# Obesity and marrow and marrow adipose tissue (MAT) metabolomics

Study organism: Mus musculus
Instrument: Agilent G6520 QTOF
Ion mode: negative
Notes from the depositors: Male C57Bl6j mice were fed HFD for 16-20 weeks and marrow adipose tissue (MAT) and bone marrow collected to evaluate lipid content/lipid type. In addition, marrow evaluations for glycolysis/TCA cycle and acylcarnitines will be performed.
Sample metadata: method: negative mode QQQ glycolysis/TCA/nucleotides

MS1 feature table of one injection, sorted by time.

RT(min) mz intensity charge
14.82 531.299 1.1e3 -
14.82 474.246 1.1e3 -
14.82 699.356 1.0e3 -
14.82 415.184 7.8e2 -
14.83 388.134 1.8e3 -
14.83 360.146 1.0e3 -
14.83 421.225 9.0e2 -
14.83 729.361 7.7e2 1
14.85 331.106 1.7e3 -
14.85 248.045 1.5e3 -
14.85 211.932 1.2e3 -
14.85 119.020 1.2e3 -
14.87 276.053 1.3e3 -
14.87 330.927 1.3e3 -
14.87 365.891 1.1e3 -
14.87 419.221 8.6e2 -
14.88 253.018 1.4e3 -
14.90 250.981 1.8e3 -
14.92 326.024 1.4e3 -
14.92 531.293 1.3e3 -
14.92 201.803 9.2e2 -
14.92 418.229 9.0e2 -
14.93 329.095 1.4e3 -
14.93 458.225 9.4e2 -
14.93 519.277 9.3e2 -
14.95 316.065 1.8e3 -
14.95 136.935 1.0e3 -
14.95 664.337 9.0e2 -
14.95 415.181 8.7e2 -
14.98 515.286 2.2e3 -
14.98 176.046 1.5e3 -
14.98 502.264 1.3e3 -
14.98 297.031 9.1e2 -
15.00 491.268 7.9e2 -
15.02 445.234 9.5e2 -
15.03 513.297 2.1e3 -
15.03 284.273 1.2e3 -
15.03 449.292 1.0e3 -
15.05 474.243 1.1e3 -
15.05 416.270 8.5e2 -
15.05 195.035 8.4e2 -
15.07 474.254 1.0e3 -
15.08 255.824 1.4e3 -
15.08 621.329 1.2e3 -
15.08 514.286 8.2e2 -
15.10 504.282 1.2e3 -
15.10 673.346 1.1e3 -
15.10 132.869 1.0e3 -
15.12 697.353 1.1e3 -
15.12 208.072 7.9e2 -
15.13 418.235 1.1e3 -
15.13 338.896 9.9e2 -
15.13 390.132 9.5e2 -
15.13 500.266 8.7e2 -
15.15 471.261 1.2e3 -
15.15 460.244 1.1e3 -
15.15 544.306 8.4e2 -
15.15 499.283 8.0e2 -
15.15 233.061 7.9e2 -
15.17 290.908 1.9e3 -
15.17 472.252 1.8e3 -
15.17 176.048 1.3e3 -
15.17 516.287 1.0e3 -
15.17 605.344 8.3e2 -
15.17 260.919 7.7e2 -
15.18 164.837 2.1e3 -
15.18 311.908 1.4e3 -
15.18 367.066 9.3e2 -
15.18 464.267 7.8e2 -
15.20 348.875 1.5e3 -
15.20 250.985 1.3e3 -
15.20 289.100 7.8e2 -
15.21 486.257 1.6e3 -
15.23 440.875 8.8e2 -
15.25 531.294 1.3e3 -
15.25 527.280 1.1e3 -
15.25 365.893 1.0e3 -
15.25 338.902 8.7e2 -
15.26 201.803 7.8e2 -
15.28 196.996 8.7e2 -
15.28 419.218 7.8e2 -
15.31 250.982 1.7e3 -
15.31 505.280 1.5e3 -
15.33 462.270 1.5e3 -
15.33 276.934 9.6e2 -
15.33 491.275 9.1e2 -
15.35 530.315 1.4e3 -
15.35 270.900 1.2e3 -
15.35 446.239 1.2e3 -
15.35 346.096 9.0e2 -
15.35 330.984 8.6e2 -
15.36 293.893 1.2e3 -
15.36 132.871 8.5e2 -
15.38 346.878 1.8e3 -
15.38 172.843 8.9e2 -
15.40 515.287 2.2e3 -
15.40 253.020 1.2e3 -
15.40 365.889 1.1e3 -
15.40 665.337 9.1e2 -
15.40 275.107 8.7e2 -
